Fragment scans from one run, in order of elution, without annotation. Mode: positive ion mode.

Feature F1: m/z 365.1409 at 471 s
365.1423 100
243.1002 6
105.0351 5

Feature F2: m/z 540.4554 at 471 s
133.0879 100
177.1156 50
89.0612 47
327.2058 22
197.2288 18
141.1656 13
523.4286 12
537.3789 11
85.1040 10
178.1197 9
340.3193 9
134.0901 8
285.2808 8
540.4542 8
239.1542 8
71.0878 8
524.4286 8
117.0945 7
111.1211 7
283.2718 7
538.3668 7
283.1800 6

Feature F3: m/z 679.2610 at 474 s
365.1398 100
677.4918 91
337.1090 51
366.1441 23
338.1133 12
367.1449 4

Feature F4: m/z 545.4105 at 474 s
545.4100 100
337.1052 3
117.0926 1
543.3893 1
389.2552 1
543.3375 1
505.3417 1
209.1166 1
173.1379 1
447.2966 1
189.1678 1
338.1104 1
263.0849 1
331.2080 1
175.1384 1

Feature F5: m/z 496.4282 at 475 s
133.0870 100
283.1806 84
494.3491 72
494.5727 63
89.0625 58
493.3524 55
195.1253 35
85.1046 28
177.1137 27
477.3409 26

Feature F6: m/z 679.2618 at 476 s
365.1403 100
337.1093 55
677.4901 45
366.1440 21
338.1122 10
365.0833 4
367.1473 3

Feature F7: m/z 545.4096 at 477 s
545.4099 100
337.1093 3
543.3751 2
133.0890 1
447.3003 1
149.0602 1
383.2947 1
159.1250 1
233.0780 1
389.2481 1
505.3422 1
149.0998 1
263.0841 1
121.0651 1
249.1591 1

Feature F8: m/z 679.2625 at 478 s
365.1407 100
337.1092 40
366.1441 23
677.4910 18
338.1129 9

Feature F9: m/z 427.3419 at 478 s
427.3376 100
381.3194 60
382.3204 16
311.2991 13
273.2254 11
185.1334 5
79.0586 5
363.3077 5
147.1179 5
107.0894 4
159.1204 4
274.2298 4
383.3219 4
411.3660 4
133.1001 4
135.1222 4
157.1052 4
243.1825 4
81.0715 4
137.1340 4
149.0976 3
425.3464 3

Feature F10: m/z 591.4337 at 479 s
411.3672 100
589.4362 30
412.3702 29
413.3739 5
429.3746 5
591.4379 3

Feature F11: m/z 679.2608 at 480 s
677.4902 100
365.1403 54
337.1090 23
366.1431 12
338.1092 6

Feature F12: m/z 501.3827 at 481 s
501.3827 100
499.3489 2
89.0621 2
121.0665 1
377.1972 1
315.1820 1
133.0678 1

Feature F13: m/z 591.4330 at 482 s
589.4351 100
411.3666 22
412.3696 9
591.4403 7

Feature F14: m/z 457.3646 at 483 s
455.3577 100
457.3580 76
421.3509 42
437.3484 16
439.3618 14
422.3551 13
215.1480 6
161.1339 5
403.3402 5
440.3665 5
438.3535 5
187.1499 5
193.1594 4
175.1491 4
149.1342 4
133.1032 3
109.1014 3
189.1649 3
121.1019 3
95.0880 3
423.3552 3
147.1178 3

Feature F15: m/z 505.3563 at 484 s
505.3568 100
502.3859 54
503.3879 17
337.1672 3
502.3134 2
501.3809 2
101.0609 2
377.1978 2
502.2752 2
95.0865 1

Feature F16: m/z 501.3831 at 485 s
501.3821 100
498.2815 1
499.3638 1

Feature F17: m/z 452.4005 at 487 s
449.3083 100
89.0621 51
450.3144 51
417.3390 44
133.0885 33
239.1522 15
418.3497 13
85.1017 13
439.3223 13
435.3522 12
277.2206 12
147.1215 11
159.1205 11
390.3485 10

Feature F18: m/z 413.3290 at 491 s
413.3293 100
410.4774 12
411.4793 4
149.0612 3

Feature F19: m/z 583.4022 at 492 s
583.4026 100
262.9975 34
264.0025 16
558.0167 13
180.9936 12
235.0021 8
581.4014 8
265.0010 7
117.0932 6
580.3932 5
449.1946 5
216.9915 5
175.1327 4
162.9870 4
167.1085 4
267.1562 4
365.1491 4
245.9931 4
133.0858 4
236.0069 4
331.2134 3

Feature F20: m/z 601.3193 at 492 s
601.3188 100
315.1004 37
259.0366 15
527.2446 15
545.2560 14
179.0694 13
471.1816 10
499.2497 10
316.1046 4
528.2493 4
501.2644 4
443.1874 4
546.2585 4
177.0302 3
500.2534 3
472.1843 2
445.2012 2
215.0476 2
180.0743 2
197.0808 2
159.0197 2
415.1169 1

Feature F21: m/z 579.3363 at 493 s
262.9979 100
180.9917 46
235.0028 36
244.9874 20
319.0616 15
264.0007 9
199.0028 9
216.9926 9
237.0560 8
219.0073 8
162.9808 7
449.2001 7
152.9974 6
375.1234 5
393.1363 5
293.1187 4
281.0087 4
191.0124 3
337.0735 3
291.0670 3
275.0714 3
236.0061 2

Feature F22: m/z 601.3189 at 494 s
601.3187 100
315.1004 40
545.2546 17
527.2437 17
259.0374 16
179.0697 13
499.2492 12
471.1805 10
501.2648 5
316.1044 5
528.2472 5
546.2587 5
443.1855 4
500.2523 3
177.0305 3
472.1855 2
445.2011 2
427.1895 2
397.1066 2
260.0404 1
213.0293 1
241.0267 1

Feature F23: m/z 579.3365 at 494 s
262.9981 100
180.9917 46
235.0023 33
244.9874 19
319.0609 14
237.0547 10
199.0025 8
264.0020 8
219.0076 8
162.9811 7
152.9963 7
216.9911 7
449.1989 7
393.1349 5
375.1251 5
281.0078 4
293.1185 4
291.0661 4
191.0115 3
275.0706 3
337.0720 3
236.0068 2

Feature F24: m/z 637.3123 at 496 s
581.2505 100
637.3133 43
582.2543 32
393.0903 29
525.1877 28
337.0264 18
583.2577 8
526.1905 7
147.1184 5
469.1236 4
394.0959 4
239.0494 3
295.1142 3
338.0302 2

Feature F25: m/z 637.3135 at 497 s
581.2498 100
393.0910 38
637.3132 38
582.2530 32
525.1863 32
337.0276 28
526.1903 9
147.1182 8
394.0934 6
583.2567 6
469.1230 5
338.0298 4
239.0490 4
295.1121 2

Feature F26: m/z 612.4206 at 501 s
612.4213 100
180.9938 7
610.3553 6
283.2646 6
609.3459 6
609.4091 6
317.1770 5
315.0961 4
175.1344 2
117.0895 2
505.3331 2
417.2411 2
179.0706 2
269.1406 2
121.1040 2
293.1750 2
259.0337 2
389.1725 2
81.0717 2
155.0717 1
167.1125 1

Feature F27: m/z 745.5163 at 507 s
745.5186 100
309.2808 4
184.0742 3
743.5033 3
310.2875 2
311.2892 2
337.1098 2
742.5071 1
365.1397 1
125.0997 1
139.0781 1
743.4239 1

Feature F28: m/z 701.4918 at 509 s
701.4890 100
310.2866 3
699.4613 3
184.0729 2
311.2866 2
699.4062 2
365.1404 2
401.2379 1

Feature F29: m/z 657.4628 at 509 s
657.4624 100
655.4266 2
337.1151 1
310.2850 1
654.4502 1
311.2855 1
338.1083 1
340.1222 1

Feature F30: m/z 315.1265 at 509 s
149.0617 100
105.0348 36
150.0639 12
106.0379 4

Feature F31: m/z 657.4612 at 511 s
657.4617 100
337.1099 3
655.4492 3
338.1095 2
654.4305 2
309.2881 1

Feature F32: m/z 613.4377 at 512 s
613.4363 100
611.4143 17
317.1769 13
611.9189 8
610.3463 6
427.3634 3
318.1848 2
337.1110 2
149.1329 2
309.2866 2
611.3349 2
153.1331 2
293.1638 2

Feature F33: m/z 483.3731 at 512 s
481.3549 100
481.2729 6
125.0982 6
95.0865 5

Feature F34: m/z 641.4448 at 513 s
641.4422 100
337.1059 11
325.2014 11
639.4297 9
305.1629 3
117.0961 3
638.4022 3
326.2082 3
233.1805 2
191.1792 2

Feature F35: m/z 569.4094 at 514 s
569.4070 100
567.4033 5
567.3140 3
282.2793 3

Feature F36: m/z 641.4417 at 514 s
641.4430 100
337.1098 6
325.2008 6
639.4379 5
313.1991 4
638.4403 3
621.4291 3
175.1353 3
305.1541 2
227.1284 2
505.3367 2
638.9255 2
338.1122 2
245.1443 2
625.4354 2
297.2774 1

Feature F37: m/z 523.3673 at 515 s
523.3628 100
521.3484 68
209.0814 8
309.2756 6
211.0909 5
149.0982 5
151.1124 4

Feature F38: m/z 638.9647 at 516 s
337.1094 100
175.1357 72
637.4457 68
505.3421 43
325.2069 35
233.1771 34
117.0901 33
635.4296 33
313.2036 30
389.2518 30
563.3809 28
636.4728 28
447.3007 27
157.1219 26
186.1257 25
331.2097 25
118.0954 22
303.1484 22
636.4123 21
637.3827 21
445.2755 19
283.2630 17

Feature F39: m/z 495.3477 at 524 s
495.3494 100
493.3586 23
477.3402 12
153.0546 6
493.2961 6
478.3412 5

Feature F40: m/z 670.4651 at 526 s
670.4633 100
667.5190 12
117.0935 5
668.5196 4
313.1991 4
337.1093 3
505.3357 3
325.1980 2
389.2538 2
563.3809 2
365.1369 2
233.1788 2
667.3958 2

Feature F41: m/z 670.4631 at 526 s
670.4637 100
667.5166 5
668.5166 5
667.4746 4
447.3031 3
175.1330 3
117.0930 3
505.3471 2
668.4091 2
325.2077 2
337.1060 2
621.4124 2
365.1382 2
389.2502 2
81.0323 1
563.3870 1

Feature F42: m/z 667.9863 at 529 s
117.0917 100
175.1361 91
621.4228 79
505.3373 68
447.2930 66
389.2570 64
665.4859 61
563.3768 50
233.1761 48
631.1662 44
666.4714 42
365.1362 39
99.0819 33
665.4186 31
632.1628 27
337.1053 25
313.1998 25
506.3434 24
325.1986 23
664.4434 23
331.2094 22
448.2990 22

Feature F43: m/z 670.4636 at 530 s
670.4641 100
407.2050 6
117.0932 4
175.1333 4
505.3389 3
447.2989 3
563.3851 3
667.5153 2
389.2538 2
186.1240 2
621.4224 2
157.1037 2
337.1090 2
668.4681 2
233.1767 2
667.4205 2
617.3163 2
631.1685 2
448.2988 2
564.3853 1
408.2115 1
390.2521 1

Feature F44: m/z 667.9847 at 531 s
447.2953 100
389.2527 86
665.4884 66
505.3380 60
117.0926 54
563.3847 47
175.1336 41
313.2032 40
665.4412 40
331.2101 37
371.2416 36
337.1090 35
157.1081 34
665.3953 31
666.4549 30
233.1772 28
621.4174 28
407.2105 25
278.9918 23
372.2514 22
87.0469 21
255.1560 20

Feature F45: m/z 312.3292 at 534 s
149.0612 100
312.3288 100
105.0347 37
88.0778 20
150.0651 10
310.3150 9
139.9894 5
135.0806 5

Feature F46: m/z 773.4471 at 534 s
459.3264 100
460.3299 32
337.1085 24
461.3311 5
338.1100 3
184.0728 2

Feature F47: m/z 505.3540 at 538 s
505.3558 100
503.3219 6
503.3846 5

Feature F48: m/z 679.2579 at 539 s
365.1387 100
337.1073 56
366.1426 20
338.1089 11
367.1445 3
677.4597 3
175.1347 2

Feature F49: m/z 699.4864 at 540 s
699.4846 100
117.0918 3
563.3852 3
389.2512 3
505.3383 3
233.1749 2
447.2979 2
175.1358 2
621.4299 2
157.1055 2
313.2021 2
337.1026 1
680.4745 1
331.2092 1
401.2286 1
506.3401 1
371.2404 1
697.4728 1
186.1259 1
679.4581 1
564.3751 1
118.0944 1

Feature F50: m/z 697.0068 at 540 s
117.0926 100
175.1340 68
505.3391 60
447.2945 59
695.4713 55
157.1043 54
389.2535 52
563.3788 50
233.1768 47
621.4208 40
693.4633 38
186.1287 31
331.2116 30
99.0836 28
115.0763 26
337.1122 25
506.3419 24
215.1481 24
694.4780 23
313.2016 23
679.4672 21
81.0337 19

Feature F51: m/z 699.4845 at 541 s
699.4841 100
117.0916 5
447.2955 5
389.2509 4
621.4188 3
505.3393 3
175.1326 2
563.3787 2
697.4694 2
448.2986 2
679.4719 2
186.1246 2
157.1046 2
233.1782 1
337.1060 1
371.2416 1
331.2077 1
313.1993 1
387.2380 1
622.4259 1
401.2336 1
215.1479 1

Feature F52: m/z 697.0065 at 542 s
693.4638 100
447.2962 58
694.4664 50
117.0918 48
175.1346 46
389.2541 43
505.3455 38
621.4246 38
186.1240 35
695.4802 35
563.3856 32
157.1043 28
313.1985 22
679.4720 22
448.3003 21
331.2148 20
233.1746 19
564.3856 17
506.3498 15
695.4100 14
337.1065 12
197.1116 12

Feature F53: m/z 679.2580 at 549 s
365.1388 100
337.1073 47
366.1413 21
338.1119 7
367.1433 2

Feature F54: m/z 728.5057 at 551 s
728.5070 100
447.2981 4
725.4748 4
724.9929 3
389.2527 3
175.1360 3
186.1269 3
505.3383 3
621.4250 3
563.3837 3
117.0930 2
337.1068 2
679.4755 2
184.0744 2
591.5417 2
233.1783 2
157.1031 2
313.2056 1
545.3738 1
726.4828 1
680.4699 1
622.4243 1

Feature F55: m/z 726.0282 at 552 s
723.4026 100
447.2962 88
505.3357 81
724.4771 73
117.0924 72
389.2520 66
175.1349 61
233.1783 57
563.3818 52
621.4212 50
186.1250 42
157.1033 38
99.0834 31
621.3320 30
506.3382 29
337.1073 28
448.3013 27
724.4122 26
215.1479 25
157.1227 24
564.3828 21
593.3384 20

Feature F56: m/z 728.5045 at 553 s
728.5057 100
447.2961 5
389.2555 4
505.3369 4
563.3804 4
117.0917 3
621.4207 3
175.1346 3
679.4681 2
186.1254 2
157.1061 2
331.2115 2
725.4753 2
591.5396 2
680.4692 2
99.0819 1
215.1454 1
564.3945 1
371.2422 1
233.1745 1
725.4246 1
184.0736 1

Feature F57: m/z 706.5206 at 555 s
365.1385 100
175.1347 17
366.1425 14
117.0925 13
108.0874 11
157.1247 10
99.0813 8
337.1050 8
703.5338 7
87.0446 7
703.4663 6
184.0739 5
651.3414 5
563.5103 4
115.0783 4
702.9646 4
233.1774 3
137.1076 3
367.1382 3
367.2734 3
704.4909 3
59.0522 3

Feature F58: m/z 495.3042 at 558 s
495.3037 100
336.8032 3

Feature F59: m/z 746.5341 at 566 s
117.0912 100
447.2956 98
175.1341 78
505.3368 76
563.3794 75
389.2532 72
621.4223 64
157.1053 52
233.1751 47
115.0773 38
679.4677 37
186.1267 31
737.5084 30
448.2982 29
371.2418 29
331.2108 27
564.3797 24
184.0745 22
622.4287 22
99.0821 22
738.5130 21
680.4630 21

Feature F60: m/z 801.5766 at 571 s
184.0739 100
467.3065 100
583.3963 94
409.2704 89
496.3338 87
175.1357 87
438.2911 84
737.5173 80
233.1771 71
117.0922 68
525.3520 66
679.4665 59
621.4135 52
467.8157 52
554.3771 52
438.7966 50
563.3805 50
186.1253 48
371.2413 47
505.3375 46
447.2882 45
622.4292 45

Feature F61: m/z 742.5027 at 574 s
742.5009 100
117.0917 8
337.1088 8
365.1365 5
563.3824 5
447.2974 5
740.5776 5
591.3784 4
175.1357 4
739.5767 3

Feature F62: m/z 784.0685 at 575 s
117.0917 100
175.1343 100
184.0729 72
157.1242 60
737.5067 45
233.1746 41
505.3440 41
447.2955 31
186.1243 31
621.4225 29
137.1087 28
679.4658 28
108.0874 27
563.3798 27
115.0745 26
87.0457 24
389.2546 23
291.2218 22
99.0820 21
157.1020 19
313.2027 19
448.2916 15

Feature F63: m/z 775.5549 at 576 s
117.0918 100
175.1343 66
389.2533 62
447.2946 59
505.3409 53
563.3804 49
233.1760 43
621.4228 41
679.4713 34
737.5084 28
157.1060 27
331.2136 27
115.0757 27
186.1251 21
506.3392 21
561.3632 19
99.0819 19
313.1974 18
680.4711 18
448.2996 14
503.3189 13
622.4240 12

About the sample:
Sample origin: Homo sapiens
MS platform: maXis
Preparation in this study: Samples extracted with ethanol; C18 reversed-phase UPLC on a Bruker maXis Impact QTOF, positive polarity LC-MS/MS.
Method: C18 RP-UPLC maXis Impact positive mode
Material: feces
Clinical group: healthy late preterm infant
